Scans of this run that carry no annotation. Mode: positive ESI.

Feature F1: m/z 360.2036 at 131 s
{"data": [[360.1997, 13], [343.1758, 7], [247.1136, 13], [215.1199, 10], [211.0903, 12], [201.1033, 12], [197.1077, 13], [186.0911, 6], [184.0761, 100], [166.0643, 11], [86.0657, 12], [84.0502, 46], [84.0135, 10], [70.0334, 5]]}

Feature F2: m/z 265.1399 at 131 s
{"data": [[167.0671, 1], [166.0635, 15], [149.0354, 3], [131.0241, 5], [121.0573, 6], [120.0543, 100], [116.0438, 6], [107.0219, 2], [104.0289, 1], [103.0258, 9], [73.0524, 2], [72.0484, 50], [70.0328, 3]]}

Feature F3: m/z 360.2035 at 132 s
{"data": [[360.2011, 18], [343.1744, 7], [247.1133, 7], [229.1024, 8], [215.1207, 16], [201.1032, 11], [197.1093, 13], [185.0790, 13], [184.0760, 100], [170.0381, 8], [166.0644, 7], [102.0259, 9], [86.0658, 13], [84.0506, 39]]}

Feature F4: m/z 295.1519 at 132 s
{"data": [[175.0896, 3], [148.0535, 3], [137.0529, 14], [136.0509, 100], [132.0574, 4], [129.0765, 4], [120.0535, 5], [120.0251, 5], [119.0218, 18], [118.0359, 3], [110.0473, 6], [105.0422, 4], [91.0240, 27], [86.0644, 3]]}

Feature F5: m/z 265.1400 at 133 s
{"data": [[175.0977, 2], [166.0638, 10], [149.0382, 2], [136.0394, 2], [131.0248, 2], [121.0580, 9], [120.0545, 100], [116.0438, 16], [104.0278, 2], [103.0255, 11], [91.0229, 1], [84.9982, 3], [72.0487, 28], [70.0332, 5]]}

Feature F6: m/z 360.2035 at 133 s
{"data": [[360.2013, 8], [229.0997, 9], [215.1209, 24], [197.1111, 14], [186.0913, 38], [184.0753, 100], [166.0643, 16], [159.0685, 11], [130.0244, 13], [129.0771, 10], [129.0412, 12], [102.0257, 8], [86.0656, 19], [84.0499, 46]]}

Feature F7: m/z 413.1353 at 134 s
{"data": [[282.0915, 4], [281.0855, 32], [279.1013, 1], [236.1581, 1], [225.0936, 4], [199.0919, 1], [163.0197, 6], [162.0185, 74], [156.0556, 1], [137.0382, 7], [136.0368, 100], [120.0386, 4], [119.0090, 1], [116.0437, 2]]}

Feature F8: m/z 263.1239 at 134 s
{"data": [[166.0664, 2], [131.0238, 1], [122.0447, 2], [121.0574, 8], [120.0545, 100], [117.0480, 1], [116.0434, 26], [110.0435, 2], [105.0074, 2], [103.0249, 11], [93.0402, 2], [84.9986, 4], [72.0485, 3], [70.0324, 6]]}

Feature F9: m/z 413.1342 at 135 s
{"data": [[411.1545, 2], [282.0864, 4], [281.0866, 29], [227.1095, 2], [225.0914, 2], [169.1119, 3], [163.0207, 5], [162.0186, 77], [137.0371, 6], [136.0371, 100], [120.0407, 5], [116.0430, 2], [86.0653, 2], [70.0322, 2]]}

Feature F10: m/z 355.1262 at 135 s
{"data": [[355.1260, 100], [337.1168, 3], [301.1724, 3], [295.1015, 6], [294.1266, 6], [293.1212, 38], [253.0894, 3], [211.0745, 17], [187.0887, 2], [185.0206, 3], [182.1067, 3], [142.0623, 3], [129.0763, 2], [70.0324, 3]]}

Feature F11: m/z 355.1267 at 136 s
{"data": [[355.1263, 100], [337.1150, 3], [295.1017, 10], [294.1265, 4], [293.1227, 39], [253.0888, 3], [233.0571, 2], [212.0810, 2], [211.0748, 19], [193.0636, 2], [185.0222, 3], [142.0629, 2], [110.0434, 2], [84.0497, 2]]}

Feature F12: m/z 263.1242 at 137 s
{"data": [[156.0569, 1], [121.0572, 7], [120.0540, 100], [117.0461, 2], [116.0438, 30], [110.0424, 1], [104.0292, 1], [103.0257, 12], [95.0547, 1], [93.0391, 2], [91.0250, 2], [86.0669, 4], [84.0489, 1], [70.0328, 7]]}

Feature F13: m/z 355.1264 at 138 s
{"data": [[355.1255, 100], [337.1150, 5], [295.1027, 8], [293.1214, 41], [257.0348, 5], [233.0568, 6], [211.0751, 25], [185.0203, 5], [129.0761, 12], [120.0566, 5], [116.0474, 5], [102.0260, 8], [86.0672, 7], [70.0329, 5]]}

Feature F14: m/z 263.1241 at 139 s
{"data": [[263.1222, 1], [121.0571, 7], [120.0542, 100], [117.0453, 2], [116.0436, 21], [103.0255, 11], [93.0405, 2], [70.0330, 6]]}

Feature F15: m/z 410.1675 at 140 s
{"data": [[351.0874, 13], [307.1013, 9], [296.0665, 24], [295.0616, 100], [277.0520, 13], [251.0688, 14], [250.0612, 10], [247.0400, 9], [233.0583, 10], [205.0252, 19], [201.1048, 10], [129.0769, 10], [110.0441, 10], [86.0669, 9]]}

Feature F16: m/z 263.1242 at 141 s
{"data": [[152.0348, 1], [121.0576, 7], [120.0542, 100], [117.0473, 1], [116.0437, 23], [104.0283, 1], [103.0259, 13], [93.0405, 2], [70.0328, 6]]}

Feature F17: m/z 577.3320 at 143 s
{"data": [[246.1731, 21], [245.1696, 100], [229.0969, 3], [215.1208, 2], [213.0735, 2], [201.1034, 3], [199.1610, 4], [187.0861, 2], [169.0746, 2], [136.0504, 2], [132.0760, 4], [129.0783, 3], [87.0710, 5], [86.0659, 54]]}

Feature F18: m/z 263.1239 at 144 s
{"data": [[121.0581, 7], [120.0543, 100], [117.0474, 2], [116.0435, 22], [103.0258, 11], [93.0407, 3], [70.0327, 5]]}

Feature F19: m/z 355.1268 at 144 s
{"data": [[355.1267, 100], [337.1157, 7], [296.1031, 3], [295.1020, 24], [294.1259, 4], [293.1228, 33], [254.0912, 1], [253.0900, 4], [212.0752, 1], [211.0759, 12], [129.0752, 2], [110.0442, 2], [86.0659, 2], [70.0322, 1]]}

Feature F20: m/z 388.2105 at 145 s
{"data": [[388.2107, 50], [371.1816, 18], [353.1727, 7], [276.1258, 12], [275.1208, 78], [216.0717, 7], [212.0830, 8], [171.0628, 12], [170.0593, 100], [167.0847, 8], [152.0475, 9], [130.0694, 8], [86.0648, 15], [70.0317, 11]]}

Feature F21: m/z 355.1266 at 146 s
{"data": [[355.1261, 100], [338.1196, 1], [337.1149, 5], [296.1057, 3], [295.1023, 21], [294.1269, 5], [293.1231, 33], [254.0926, 1], [253.0891, 6], [212.0789, 1], [211.0751, 12], [185.0211, 1]]}

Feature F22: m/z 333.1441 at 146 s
{"data": [[186.0921, 25], [171.0804, 22], [153.0677, 36], [141.0670, 8], [135.0550, 18], [131.0446, 31], [127.0132, 9], [113.0325, 60], [111.0529, 100], [109.0003, 11], [99.0152, 9], [95.0199, 79], [93.0405, 11], [83.0183, 18]]}

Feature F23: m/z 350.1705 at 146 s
{"data": [[249.0900, 8], [197.0284, 7], [189.0922, 10], [171.0798, 34], [153.0675, 67], [135.0555, 22], [131.0449, 29], [127.0135, 9], [113.0325, 65], [111.0526, 100], [109.0006, 8], [95.0199, 59], [93.0397, 8], [83.0179, 15]]}

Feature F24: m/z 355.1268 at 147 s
{"data": [[355.1262, 100], [337.1143, 5], [296.1059, 3], [295.1021, 24], [294.1264, 4], [293.1225, 36], [253.0888, 7], [212.0794, 1], [211.0752, 13], [152.0326, 3], [129.0762, 1], [110.0428, 2], [86.0650, 2], [84.0497, 1]]}

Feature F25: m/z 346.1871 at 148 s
{"data": [[201.1034, 29], [187.0868, 100], [170.0578, 9], [169.0750, 13], [156.0806, 9], [143.0671, 7], [142.0619, 45], [141.0784, 13], [129.0765, 8], [127.0609, 24], [88.0087, 12], [86.0663, 21], [72.0484, 17], [70.0319, 8]]}

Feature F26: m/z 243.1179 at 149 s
{"data": [[227.0666, 3], [197.1094, 8], [187.0556, 4], [147.0202, 26], [141.0419, 3], [133.0396, 8], [132.0763, 22], [119.0248, 6], [110.0440, 4], [91.0243, 3], [87.0683, 3], [86.0660, 78], [85.0155, 4], [84.0137, 100]]}

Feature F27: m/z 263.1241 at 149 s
{"data": [[129.0754, 1], [121.0576, 5], [120.0542, 100], [117.0467, 1], [116.0430, 20], [103.0257, 12], [93.0403, 2], [91.0255, 1], [86.0659, 1], [70.0322, 5]]}

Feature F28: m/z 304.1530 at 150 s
{"data": [[205.0769, 10], [189.0535, 11], [188.0502, 100], [170.0388, 13], [160.0733, 4], [159.0690, 39], [146.0362, 43], [144.0569, 17], [142.0409, 4], [132.0767, 4], [132.0550, 15], [130.0387, 7], [86.0659, 4], [72.0486, 9]]}

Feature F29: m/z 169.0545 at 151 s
{"data": [[169.0540, 100], [167.0385, 1], [142.0406, 5], [141.0340, 1], [140.0259, 1], [116.0291, 1], [115.0270, 20], [84.9301, 1]]}

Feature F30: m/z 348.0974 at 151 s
{"data": [[348.0970, 44], [331.0707, 100], [271.0458, 23], [269.0660, 36], [243.0485, 32], [195.0089, 24], [176.9977, 36], [163.0168, 25], [152.9949, 19], [149.0011, 41], [138.0302, 71], [121.0022, 73], [110.0430, 20], [95.0193, 24]]}

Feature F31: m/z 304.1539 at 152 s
{"data": [[205.0325, 33], [188.0494, 19], [178.0183, 14], [165.0696, 16], [162.0565, 14], [159.0686, 15], [158.0948, 100], [149.0731, 15], [146.0343, 19], [144.0769, 18], [136.0368, 65], [129.0770, 28], [98.0669, 29], [86.0653, 24]]}

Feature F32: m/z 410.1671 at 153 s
{"data": [[367.1780, 10], [366.1749, 47], [309.0993, 5], [308.1019, 20], [307.0985, 100], [289.0873, 7], [277.0869, 7], [271.0742, 4], [259.0751, 10], [251.0683, 5], [233.0569, 9], [203.0447, 4], [151.0517, 6], [127.0065, 8]]}

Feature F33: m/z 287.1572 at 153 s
{"data": [[287.1551, 25], [227.1234, 35], [216.0845, 25], [182.0952, 46], [181.1118, 73], [174.0663, 100], [170.0737, 67], [156.0538, 22], [153.1153, 58], [129.0782, 29], [120.0548, 23], [110.0441, 26], [86.0662, 24], [84.0507, 33]]}

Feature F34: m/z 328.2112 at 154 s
{"data": [[229.1377, 6], [216.1232, 7], [215.1203, 100], [211.1248, 3], [183.1277, 7], [169.1110, 14], [165.0325, 4], [156.0540, 3], [136.0333, 2], [129.0771, 5], [110.0411, 3], [86.0650, 9], [72.0490, 2], [70.0324, 24]]}

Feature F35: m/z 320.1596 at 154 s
{"data": [[320.1597, 37], [302.1484, 18], [284.1371, 2], [276.1310, 3], [258.1183, 4], [160.0373, 15], [142.0246, 4], [137.0399, 6], [136.0369, 100], [132.0398, 9], [120.0538, 2], [119.0094, 2], [114.0275, 2], [86.0659, 3]]}

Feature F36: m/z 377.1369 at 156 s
{"data": [[377.1367, 30], [359.1247, 4], [245.0768, 2], [244.0739, 13], [243.0712, 100], [216.0585, 10], [200.1082, 2], [200.0617, 7], [198.0474, 6], [190.0773, 2], [173.0691, 2], [172.0647, 18], [136.0371, 2], [111.0533, 2]]}

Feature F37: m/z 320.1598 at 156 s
{"data": [[320.1598, 29], [303.1514, 2], [302.1482, 13], [276.1305, 4], [258.1196, 4], [166.0631, 2], [149.0736, 1], [137.0397, 6], [136.0367, 100], [121.0732, 1], [120.0539, 2], [119.0085, 2]]}

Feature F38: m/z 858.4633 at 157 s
{"data": [[858.4629, 100], [482.2542, 26], [452.2086, 24], [387.1760, 15], [369.1676, 42], [360.1857, 21], [359.1831, 75], [351.1538, 32], [320.1616, 14], [268.1138, 19], [262.1273, 13], [245.0983, 15], [226.1382, 28], [129.0756, 20]]}

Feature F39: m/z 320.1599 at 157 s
{"data": [[320.1598, 26], [302.1481, 7], [277.1350, 4], [276.1311, 26], [259.1219, 1], [258.1200, 7], [162.0186, 3], [148.0378, 3], [137.0387, 5], [136.0368, 100], [123.0545, 6], [122.0695, 1], [119.0084, 2], [95.0561, 3]]}

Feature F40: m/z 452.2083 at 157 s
{"data": [[452.2079, 14], [322.1663, 2], [321.1632, 21], [320.1602, 100], [318.1448, 1], [302.1476, 2], [278.1382, 1], [277.1344, 12], [276.1317, 59], [258.1190, 7], [162.0183, 1], [137.0377, 2], [136.0368, 29], [123.0543, 3]]}

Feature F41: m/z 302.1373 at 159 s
{"data": [[170.0384, 22], [159.0689, 100], [145.0442, 5], [144.0771, 16], [144.0416, 56], [142.0614, 8], [142.0409, 11], [132.0553, 33], [130.0405, 15], [120.0547, 6], [116.0428, 8], [114.0277, 7], [84.0503, 9], [70.0321, 9]]}

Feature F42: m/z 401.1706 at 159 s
{"data": [[401.1702, 100], [384.1587, 2], [383.1582, 5], [341.1458, 8], [340.1711, 7], [339.1677, 26], [299.1315, 3], [257.1211, 7], [239.1073, 2], [169.1117, 3], [159.0674, 2], [116.0439, 2], [86.0659, 3], [70.0327, 2]]}

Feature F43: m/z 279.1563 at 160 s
{"data": [[167.0663, 1], [166.0642, 13], [149.0365, 2], [131.0243, 2], [121.0575, 3], [120.0543, 51], [103.0258, 2], [87.0694, 5], [86.0659, 100], [69.0371, 7]]}

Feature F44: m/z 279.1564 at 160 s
{"data": [[166.0641, 12], [131.0242, 2], [121.0578, 4], [120.0541, 54], [107.0203, 2], [103.0260, 3], [87.0696, 6], [86.0660, 100], [84.0148, 1], [69.0371, 10]]}

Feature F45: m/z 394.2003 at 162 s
{"data": [[394.2011, 4], [264.1572, 1], [263.1542, 16], [262.1515, 100], [244.1387, 1], [137.0387, 1], [136.0368, 22], [127.0856, 3]]}

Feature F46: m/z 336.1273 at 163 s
{"data": [[292.1342, 10], [234.0605, 14], [233.0568, 100], [177.0275, 34], [174.0550, 10], [153.0176, 16], [152.0327, 84], [146.0562, 7], [144.0419, 51], [137.0213, 37], [136.0364, 24], [120.0539, 16], [116.0423, 10], [86.0661, 8]]}

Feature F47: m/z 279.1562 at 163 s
{"data": [[200.0517, 10], [182.0401, 9], [172.0535, 11], [166.0651, 8], [144.0572, 8], [131.0232, 7], [129.0780, 17], [120.0542, 100], [105.0417, 6], [103.0255, 16], [86.0660, 35], [84.0506, 8], [84.0135, 8], [70.0325, 9]]}

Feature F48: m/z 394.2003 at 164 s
{"data": [[394.2000, 4], [386.9701, 1], [264.1568, 1], [263.1542, 17], [262.1513, 100], [244.1415, 1], [219.0148, 1], [137.0392, 2], [136.0369, 23], [127.0856, 4], [120.0542, 1], [86.0666, 1]]}

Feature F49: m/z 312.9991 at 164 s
{"data": [[252.9746, 15], [226.9744, 11], [224.9771, 39], [198.9767, 5], [196.9798, 21], [195.0086, 15], [176.9965, 46], [174.9810, 7], [150.0037, 8], [148.9995, 100], [144.9447, 13], [133.0035, 5], [121.0018, 15], [102.9294, 10]]}

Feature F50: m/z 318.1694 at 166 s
{"data": [[205.0780, 10], [189.0534, 8], [188.0501, 100], [170.0393, 6], [159.0690, 11], [156.0565, 3], [146.0359, 34], [144.0567, 19], [137.0209, 11], [136.0388, 3], [132.0553, 5], [118.0381, 4], [110.0440, 3], [86.0661, 35]]}

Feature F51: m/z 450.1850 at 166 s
{"data": [[288.0514, 15], [256.0776, 9], [231.0255, 12], [199.0517, 52], [195.0233, 25], [181.0401, 15], [177.9960, 25], [177.0114, 91], [153.0424, 26], [145.0366, 100], [131.0222, 13], [130.0245, 83], [127.0243, 12], [99.0265, 39]]}

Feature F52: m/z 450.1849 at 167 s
{"data": [[319.1524, 20], [288.0521, 15], [199.0518, 51], [195.0233, 24], [181.0396, 15], [177.9967, 23], [177.0116, 73], [153.0428, 28], [145.0367, 99], [131.0216, 13], [130.0241, 100], [127.0244, 12], [99.0263, 43], [84.0137, 11]]}

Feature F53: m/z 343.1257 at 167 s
{"data": [[343.1252, 52], [312.1010, 11], [311.0964, 89], [230.1400, 12], [229.1376, 100], [200.1098, 8], [187.1248, 8], [185.0182, 8], [183.1277, 13], [160.0379, 14], [132.0795, 8], [110.0436, 10], [86.0655, 10], [70.0319, 25]]}

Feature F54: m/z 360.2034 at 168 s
{"data": [[243.0482, 28], [215.1208, 24], [201.1038, 100], [184.1500, 15], [184.0421, 16], [183.0917, 17], [166.0282, 21], [156.0796, 16], [141.0788, 23], [132.0759, 21], [120.0545, 25], [116.0433, 16], [86.0659, 55], [70.0326, 14]]}

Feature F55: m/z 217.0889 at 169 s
{"data": [[217.0889, 5], [173.0592, 39], [156.0498, 6], [155.0469, 100], [137.0353, 6], [129.0270, 3], [127.0498, 19], [113.0322, 21], [112.0212, 4], [111.0164, 63], [101.0309, 19], [99.0147, 9], [93.0027, 2], [83.0181, 41]]}

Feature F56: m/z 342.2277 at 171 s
{"data": [[342.2290, 2], [230.1396, 7], [229.1372, 100], [213.1444, 2], [211.1257, 6], [200.1083, 2], [185.1433, 4], [183.1288, 9], [132.0762, 3], [120.0529, 2], [110.0449, 3], [86.0657, 21], [84.0498, 2], [70.0325, 22]]}

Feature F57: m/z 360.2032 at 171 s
{"data": [[347.1213, 7], [274.0873, 9], [231.0396, 11], [202.1066, 14], [201.1038, 100], [184.0770, 14], [183.0920, 10], [170.0382, 28], [156.0781, 18], [141.0777, 18], [138.0675, 7], [120.0528, 10], [110.0429, 7], [86.0659, 36]]}

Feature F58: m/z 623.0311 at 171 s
{"data": [[623.0312, 100], [558.0151, 29], [541.0065, 7], [540.0027, 80], [477.9843, 29], [475.9882, 17], [457.9766, 5], [455.9835, 11], [415.9673, 8], [413.9693, 9], [393.9630, 15], [351.9490, 7], [331.9434, 7], [289.9297, 6]]}

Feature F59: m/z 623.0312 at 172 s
{"data": [[623.0316, 100], [558.0141, 24], [541.0095, 6], [540.0033, 75], [477.9844, 26], [475.9897, 15], [455.9820, 11], [415.9646, 9], [413.9717, 11], [393.9633, 17], [373.9558, 5], [351.9500, 5], [331.9424, 7], [289.9290, 5]]}

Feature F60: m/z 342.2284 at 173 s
{"data": [[231.1516, 13], [229.1376, 39], [201.0675, 5], [185.1431, 36], [183.1273, 9], [183.0904, 10], [156.0553, 9], [132.0761, 8], [129.0756, 5], [116.0439, 7], [102.0253, 9], [86.0657, 100], [72.0481, 21], [70.0315, 12]]}

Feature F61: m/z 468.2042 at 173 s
{"data": [[337.1587, 21], [336.1558, 100], [319.1479, 6], [318.1442, 32], [301.1352, 3], [300.1331, 11], [293.1317, 5], [292.1273, 33], [275.1194, 3], [274.1151, 19], [256.1040, 10], [178.0149, 3], [152.0333, 26], [123.0541, 9]]}

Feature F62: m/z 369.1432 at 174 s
{"data": [[369.1428, 100], [352.1346, 2], [351.1320, 9], [309.1195, 11], [308.1414, 4], [307.1402, 26], [289.1296, 2], [267.1068, 2], [257.0982, 5], [225.0920, 7], [196.1492, 2], [156.0547, 2], [120.0533, 2], [86.0653, 2]]}

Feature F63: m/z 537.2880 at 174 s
{"data": [[268.1511, 10], [268.0990, 8], [267.0942, 43], [249.0818, 15], [230.1413, 11], [229.1369, 100], [221.0849, 9], [211.1269, 9], [197.1092, 20], [169.1129, 17], [169.0754, 8], [141.0776, 9], [86.0661, 8], [70.0321, 12]]}

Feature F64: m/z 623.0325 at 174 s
{"data": [[623.0327, 100], [558.0150, 25], [541.0052, 7], [540.0030, 74], [477.9847, 28], [475.9885, 16], [457.9773, 5], [455.9841, 13], [415.9647, 10], [413.9708, 10], [393.9628, 17], [351.9479, 7], [331.9428, 7], [289.9289, 4]]}

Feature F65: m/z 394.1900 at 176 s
{"data": [[262.1515, 19], [260.1357, 5], [242.1224, 5], [218.1222, 13], [202.1053, 11], [201.1039, 100], [183.0924, 8], [166.0637, 14], [156.0799, 38], [141.0787, 22], [136.0368, 5], [120.0541, 34], [86.0654, 22], [70.0320, 7]]}

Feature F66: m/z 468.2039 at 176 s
{"data": [[337.1547, 18], [336.1569, 100], [334.1741, 28], [318.1452, 43], [300.1394, 20], [292.1271, 25], [274.1158, 23], [201.1036, 24], [184.0527, 20], [152.0340, 40], [129.0769, 22], [101.0417, 16], [86.0671, 31], [84.0132, 25]]}

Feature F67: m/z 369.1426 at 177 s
{"data": [[369.1425, 100], [351.1316, 5], [310.1212, 2], [309.1187, 11], [308.1422, 4], [307.1398, 26], [267.1046, 4], [236.1206, 1], [226.0931, 1], [225.0910, 11], [218.1111, 1], [207.0810, 2], [185.0220, 2], [152.0329, 1]]}

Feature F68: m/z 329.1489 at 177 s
{"data": [[186.0925, 11], [174.0900, 14], [170.0591, 100], [149.0720, 13], [139.0870, 17], [131.0613, 11], [128.0441, 16], [127.0131, 13], [121.0738, 17], [109.0365, 68], [103.0096, 11], [97.0361, 10], [93.0403, 15], [81.0383, 13]]}

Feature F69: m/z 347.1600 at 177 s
{"data": [[167.0855, 17], [131.0616, 10], [127.0483, 26], [127.0127, 17], [121.0735, 16], [111.0517, 15], [110.0411, 11], [109.0372, 100], [103.0102, 14], [99.0507, 11], [99.0136, 12], [97.0357, 18], [86.0648, 11], [81.0392, 17]]}

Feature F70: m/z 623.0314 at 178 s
{"data": [[623.0313, 100], [558.0149, 23], [541.0047, 9], [540.0036, 79], [477.9857, 29], [475.9897, 18], [457.9793, 4], [455.9830, 15], [415.9644, 9], [413.9696, 10], [393.9615, 18], [369.1426, 4], [351.9498, 5], [331.9432, 9]]}

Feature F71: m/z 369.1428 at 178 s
{"data": [[369.1426, 100], [351.1318, 5], [309.1174, 8], [308.1447, 3], [307.1389, 20], [267.1025, 3], [239.0485, 5], [225.0921, 8], [207.0807, 3], [194.0248, 10], [178.0291, 4], [166.0276, 2], [149.0711, 2], [128.0451, 2]]}

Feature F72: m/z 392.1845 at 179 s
{"data": [[390.2401, 51], [372.2284, 9], [302.1612, 8], [262.1492, 6], [261.1398, 12], [260.1358, 100], [237.1366, 8], [236.1322, 60], [201.1042, 26], [156.0802, 5], [144.0782, 5], [120.0545, 10], [109.0736, 5], [86.0666, 7]]}

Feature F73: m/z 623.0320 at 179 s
{"data": [[623.0324, 100], [558.0149, 25], [541.0051, 8], [540.0037, 78], [477.9855, 27], [475.9883, 17], [457.9789, 4], [455.9833, 15], [415.9661, 10], [413.9683, 9], [393.9632, 16], [351.9496, 5], [331.9434, 9], [289.9289, 4]]}

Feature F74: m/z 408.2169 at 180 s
{"data": [[408.2162, 11], [277.1708, 16], [276.1677, 95], [244.1400, 7], [211.1159, 1], [193.1018, 6], [175.0912, 3], [151.0869, 2], [147.0925, 2], [142.1066, 11], [141.1029, 100], [136.0381, 3], [133.0765, 2], [109.0733, 12]]}

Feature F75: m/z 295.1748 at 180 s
{"data": [[295.1744, 100], [293.1675, 5], [248.1479, 5], [205.0995, 5], [159.0927, 10], [152.0345, 19], [136.0370, 5], [120.0562, 5], [110.0444, 4], [107.0574, 4], [95.0568, 6], [93.0398, 5], [91.0236, 5], [81.0370, 6]]}

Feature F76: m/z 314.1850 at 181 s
{"data": [[314.1844, 39], [296.1157, 6], [255.1645, 6], [254.1592, 48], [199.0879, 26], [196.1503, 11], [189.0339, 11], [172.0755, 100], [170.1320, 15], [152.0467, 13], [147.0202, 39], [128.0441, 23], [109.0371, 7], [70.0321, 11]]}

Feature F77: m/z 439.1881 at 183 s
{"data": [[439.1884, 100], [421.1778, 5], [379.1975, 5], [379.1634, 8], [378.1876, 7], [377.1844, 33], [295.1387, 14], [277.1261, 11], [229.1371, 6], [183.1276, 4], [169.1107, 5], [161.9991, 13], [143.9881, 4], [120.0545, 10]]}

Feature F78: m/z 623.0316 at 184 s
{"data": [[623.0320, 100], [558.0143, 19], [541.0073, 9], [540.0038, 84], [477.9845, 30], [475.9883, 16], [457.9774, 5], [455.9821, 15], [415.9668, 9], [413.9684, 9], [393.9637, 19], [351.9513, 9], [331.9445, 8], [289.9283, 6]]}

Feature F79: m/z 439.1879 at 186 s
{"data": [[439.1873, 30], [361.1542, 12], [289.1259, 31], [197.1082, 10], [185.1448, 11], [181.0252, 27], [169.1117, 22], [163.9961, 31], [162.0603, 10], [161.9995, 15], [161.0582, 100], [160.0650, 25], [159.0610, 44], [127.0853, 23]]}

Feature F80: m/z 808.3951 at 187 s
{"data": [[435.1939, 27], [434.1887, 100], [397.1742, 10], [360.1576, 7], [359.1544, 25], [306.1444, 10], [305.1407, 48], [288.1301, 11], [287.1291, 64], [202.1063, 24], [179.0283, 32], [161.9988, 9], [159.0610, 29], [127.0852, 9]]}

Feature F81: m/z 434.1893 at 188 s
{"data": [[359.1543, 7], [287.1288, 18], [233.0421, 7], [202.1064, 16], [179.0273, 18], [161.9995, 20], [161.0581, 5], [160.0642, 11], [159.0609, 100], [130.0237, 5], [127.0857, 11], [109.0731, 5], [99.0521, 7], [75.9903, 8]]}

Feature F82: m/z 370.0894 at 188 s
{"data": [[328.0946, 8], [326.0961, 21], [283.0159, 5], [269.0177, 33], [268.0231, 14], [267.0203, 100], [232.0444, 4], [231.0418, 23], [216.0176, 5], [212.9880, 14], [211.9922, 4], [210.9908, 40], [209.9830, 3], [175.0117, 3]]}

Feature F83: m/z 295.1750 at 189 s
{"data": [[295.1777, 31], [293.1585, 100], [235.1178, 3], [229.0672, 4], [173.1092, 3], [171.0968, 3], [157.0788, 4], [154.0522, 4], [151.0624, 3], [143.0591, 5], [131.0603, 3], [129.0439, 4], [120.0549, 4], [119.0601, 3]]}

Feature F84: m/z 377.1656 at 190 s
{"data": [[219.1267, 6], [218.1211, 45], [161.0573, 6], [160.0643, 9], [159.0610, 100], [158.0952, 23], [142.0076, 7], [132.0407, 12], [130.0258, 6], [128.0819, 8], [127.0864, 17], [122.0001, 19], [109.0736, 7], [84.0132, 9]]}

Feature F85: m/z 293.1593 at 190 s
{"data": [[293.1590, 100], [291.1436, 6], [245.1390, 2], [236.0576, 2], [189.1079, 2], [152.0690, 2], [151.0637, 2], [137.0409, 3], [136.0370, 31], [120.0544, 2], [119.0075, 2], [109.0722, 2], [107.0217, 2], [105.0418, 3]]}

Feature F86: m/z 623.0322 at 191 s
{"data": [[623.0320, 100], [558.0128, 26], [541.0064, 11], [540.0042, 81], [477.9851, 31], [475.9879, 17], [457.9772, 6], [455.9804, 12], [415.9647, 11], [413.9671, 10], [393.9625, 17], [351.9488, 6], [331.9437, 8], [289.9289, 5]]}

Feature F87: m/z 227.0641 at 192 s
{"data": [[213.0480, 2], [195.0349, 2], [186.0534, 4], [185.0506, 55], [168.0418, 9], [167.0385, 100], [155.0611, 1], [141.0303, 2], [140.0248, 14], [131.0618, 1], [123.0539, 1], [119.0598, 2], [117.0448, 1], [107.0567, 2]]}

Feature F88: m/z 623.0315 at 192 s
{"data": [[623.0311, 100], [558.0152, 24], [541.0062, 11], [540.0031, 86], [477.9841, 29], [475.9893, 14], [455.9831, 14], [415.9653, 11], [413.9702, 10], [393.9633, 14], [373.9522, 4], [351.9505, 6], [331.9432, 8], [289.9312, 5]]}

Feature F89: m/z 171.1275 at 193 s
{"data": [[171.1281, 17], [169.0531, 6], [148.9999, 5], [143.0597, 6], [131.9770, 6], [115.0272, 7], [109.0354, 5], [99.9735, 5], [98.9754, 8], [91.0238, 6], [89.0406, 9], [83.0556, 37], [72.0473, 5], [72.0121, 100]]}

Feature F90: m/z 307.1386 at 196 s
{"data": [[307.1390, 100], [305.1295, 13], [288.1825, 50], [260.1843, 14], [245.1348, 46], [244.9963, 12], [229.0618, 14], [152.0320, 15], [147.0188, 10], [145.0761, 16], [130.0229, 17], [124.0132, 10], [120.0528, 11], [105.0411, 11]]}

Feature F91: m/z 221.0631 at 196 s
{"data": [[148.0235, 6], [147.0201, 100], [145.0774, 1], [120.0259, 4], [119.0226, 44], [92.0289, 1], [91.0242, 13]]}

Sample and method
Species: Gymnopilus ventricosus
MS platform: impact HD
Setting: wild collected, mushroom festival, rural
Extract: methanol
Material: mushroom fruiting body tissue
Data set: Mount Pisgah Mushrooms 2019 Samples
Accession: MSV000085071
